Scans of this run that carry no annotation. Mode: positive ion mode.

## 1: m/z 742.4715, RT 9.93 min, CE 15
#mass/charge Relative
89.0594 36
133.0861 18
603.5361 16
607.5737 23
671.4247 19
693.2015 23
702.4111 17
706.1928 17
719.6086 25
725.1367 17
729.1265 29
731.9561 25
742.4656 100

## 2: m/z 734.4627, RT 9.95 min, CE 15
#mass/charge Relative
89.0598 9
577.3618 7
657.3912 7
694.9346 7
695.4264 8
700.2434 8
704.9302 8
705.4247 8
709.7195 10
712.2856 6
712.4462 10
715.9384 6
730.2994 8
734.4580 100

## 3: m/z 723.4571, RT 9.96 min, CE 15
#mass/charge Relative
89.0596 16
510.3272 10
548.3369 12
676.5594 10
677.2250 13
695.0172 14
697.4426 11
697.8376 25
709.4307 10
711.7832 12
712.4512 12
712.5009 10
723.4488 100
723.4632 72

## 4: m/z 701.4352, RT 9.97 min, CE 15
#mass/charge Relative
89.0601 22
184.0733 25
393.3886 15
578.3459 13
628.3835 23
668.8133 19
671.4237 13
678.4028 13
680.4231 15
688.1547 15
689.0379 13
689.9171 21
701.4283 100
701.4404 93

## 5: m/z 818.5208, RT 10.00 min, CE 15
#mass/charge Relative
89.0602 11
147.1015 7
748.7224 7
763.8051 8
785.0909 9
785.6965 15
786.0972 7
792.3158 7
792.5023 9
797.0115 7
803.5119 8
804.4937 13
818.5133 100
818.5268 35

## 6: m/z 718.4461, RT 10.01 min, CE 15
#mass/charge Relative
89.0585 5
145.1222 5
485.2967 4
594.8059 6
647.3881 4
681.3941 5
689.2345 5
689.9302 6
690.0993 8
691.4310 4
706.6431 5
706.9312 6
709.7303 5
718.4502 100

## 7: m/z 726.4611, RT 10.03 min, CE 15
#mass/charge Relative
89.0591 48
133.0862 31
560.9438 28
587.1666 28
681.7022 30
694.8189 31
697.4402 32
701.7110 28
705.1074 29
714.4354 62
714.6075 37
716.9509 32
719.4535 38
726.4613 100

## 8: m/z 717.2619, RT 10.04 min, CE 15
#mass/charge Relative
89.0589 30
133.0871 33
674.4008 28
679.4318 34
680.4196 30
689.6779 32
690.1000 47
697.4409 32
703.6323 27
707.0875 40
707.1169 29
707.2682 34
712.5433 45
717.2668 100

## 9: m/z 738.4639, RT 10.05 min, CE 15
#mass/charge Relative
555.3107 3
562.7587 4
608.3521 3
642.1843 4
691.1836 3
707.2699 5
714.4481 4
714.6052 6
719.5195 4
720.3069 4
728.9610 3
735.9880 3
736.6267 4
738.4663 100

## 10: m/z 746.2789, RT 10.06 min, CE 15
#mass/charge Relative
89.0594 33
345.1920 15
637.3810 16
707.1068 13
709.0345 27
719.4430 12
729.8605 13
730.9561 16
738.5989 15
744.4648 21
744.6277 14
744.6533 24
744.6731 18
746.2873 100

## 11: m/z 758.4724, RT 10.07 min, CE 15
#mass/charge Relative
89.0598 23
133.0863 16
184.0749 60
653.8173 16
726.6714 17
727.4638 23
733.1577 15
741.7911 19
742.4624 25
744.4719 21
747.2689 18
747.4777 19
756.8409 19
758.4757 100

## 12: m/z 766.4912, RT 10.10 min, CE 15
#mass/charge Relative
177.1120 45
401.2470 43
418.2562 39
569.9172 53
633.3822 50
680.4161 48
721.0334 42
730.4558 53
738.9618 100
746.2932 65
746.6332 52
749.9766 42
756.4736 66
766.4922 99

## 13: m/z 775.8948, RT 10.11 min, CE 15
#mass/charge Relative
133.0853 67
315.1760 62
650.3509 82
655.4026 82
719.2809 100
730.0531 71
738.6591 73
741.6629 66
742.2473 68
745.8069 66
747.4655 67
747.6552 79
749.5208 62
762.4706 65

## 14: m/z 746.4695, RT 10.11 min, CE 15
#mass/charge Relative
89.0599 27
459.2919 21
513.7093 19
591.3638 21
712.2584 23
712.4383 24
716.9443 19
720.4353 32
726.4524 23
733.2487 30
736.2924 20
737.0224 25
738.4507 20
746.4733 100

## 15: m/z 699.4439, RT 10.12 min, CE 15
#mass/charge Relative
486.7910 49
506.6045 49
654.7927 48
663.4084 57
668.0980 58
673.0864 62
674.0206 53
678.7056 63
680.7492 74
683.6163 50
689.0311 53
690.9958 63
697.6657 75
699.4462 100

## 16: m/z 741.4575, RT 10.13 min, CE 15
#mass/charge Relative
650.1660 6
675.5783 4
686.2782 6
699.5281 6
711.8356 5
712.2419 5
714.4468 11
714.6010 6
714.9401 5
724.0314 5
727.2605 5
729.8616 5
730.2716 5
741.4604 100

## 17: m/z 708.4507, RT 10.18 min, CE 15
#mass/charge Relative
89.0603 50
511.3137 22
598.3714 25
654.4251 26
657.4133 21
662.6158 24
674.2321 27
674.4195 24
677.7344 21
682.7484 20
697.6044 30
698.4485 25
703.2516 24
708.4456 100

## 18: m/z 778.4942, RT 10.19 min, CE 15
#mass/charge Relative
554.8414 25
674.0283 23
744.4467 19
747.2699 21
748.6301 22
750.2627 32
754.4526 23
755.1725 22
763.9742 23
765.4772 25
766.8136 21
767.8976 22
772.3393 21
778.4969 100

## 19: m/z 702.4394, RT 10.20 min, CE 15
#mass/charge Relative
89.0596 18
373.2158 16
413.9942 16
502.4737 15
561.0421 24
603.8698 32
660.4044 16
666.9715 19
668.4196 15
675.4172 27
685.1600 19
691.8355 21
692.2308 19
702.4458 100

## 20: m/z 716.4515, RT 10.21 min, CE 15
#mass/charge Relative
520.3198 10
593.3572 12
598.0460 10
651.3977 11
660.7499 13
665.3988 10
683.6245 10
685.2565 14
691.6284 10
692.2606 12
693.5663 10
696.7643 10
709.4437 11
716.4533 100

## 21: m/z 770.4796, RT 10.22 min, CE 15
#mass/charge Relative
418.0666 5
480.2866 6
703.4548 5
731.7843 5
734.4532 7
738.2568 6
738.8060 6
741.6725 6
745.6631 6
747.6177 10
758.7937 6
758.8749 9
767.4844 5
770.4811 100

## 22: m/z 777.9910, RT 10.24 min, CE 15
#mass/charge Relative
89.0600 100
133.0845 43
579.3509 48
683.0326 34
694.9335 42
696.1326 34
709.4446 41
709.6184 36
744.8618 40
746.2158 34
767.6830 87
773.8828 36
776.2302 62
777.9936 80

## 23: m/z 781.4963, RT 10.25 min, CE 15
#mass/charge Relative
89.0596 75
184.0723 86
656.0833 39
667.4103 43
747.8796 33
750.2588 36
750.4623 36
761.0291 35
763.1711 30
763.9679 49
767.4819 30
768.2916 52
770.8934 39
781.4968 100

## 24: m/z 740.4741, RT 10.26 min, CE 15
#mass/charge Relative
89.0594 39
133.0863 32
453.2708 36
551.5883 22
565.3400 25
613.2212 22
635.3936 24
646.9057 31
654.1053 25
663.5811 22
724.0553 29
727.2902 30
736.4964 23
740.4769 100

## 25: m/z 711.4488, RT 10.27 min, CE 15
#mass/charge Relative
89.0588 56
405.2454 48
560.0900 51
623.8392 42
651.3853 43
653.7458 59
664.8915 36
674.2249 64
694.6224 38
697.9283 50
700.4410 46
705.4364 39
709.7230 39
711.4510 100

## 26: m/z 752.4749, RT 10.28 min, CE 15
#mass/charge Relative
89.0592 15
569.3588 9
723.8522 9
727.1047 12
732.4462 11
741.1236 9
743.4658 10
747.8196 9
748.4805 10
750.6617 10
750.7628 13
750.8721 14
750.9574 12
752.4789 100

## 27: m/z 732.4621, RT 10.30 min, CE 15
#mass/charge Relative
89.0598 6
509.3243 4
522.9863 4
671.4105 5
683.9293 4
684.7524 4
688.0225 5
694.5330 5
698.1215 4
712.1155 6
722.1037 4
723.4506 5
730.7943 5
732.4613 100

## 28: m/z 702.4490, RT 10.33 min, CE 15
#mass/charge Relative
89.0598 100
133.0851 59
199.0932 53
650.4216 71
665.4200 51
668.0389 50
673.4205 47
678.7411 60
680.5284 75
690.1451 48
691.6216 54
692.0087 50
692.2717 59
694.7666 59

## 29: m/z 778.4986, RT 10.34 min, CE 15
#mass/charge Relative
549.3217 6
622.4141 8
695.4296 7
744.8718 7
750.8004 7
753.6251 6
755.6215 9
760.9807 6
761.6661 7
765.4812 6
767.9789 11
768.1368 6
768.4786 8
778.4943 100

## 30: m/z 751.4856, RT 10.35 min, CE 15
#mass/charge Relative
89.0595 94
425.2660 78
445.2751 71
635.9021 81
643.0139 71
718.4309 77
726.8162 71
729.7380 100
735.1286 80
738.6286 70
741.2612 98
741.4597 93
748.2905 68
749.1201 76

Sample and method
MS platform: Waters SYNAPT G2-S
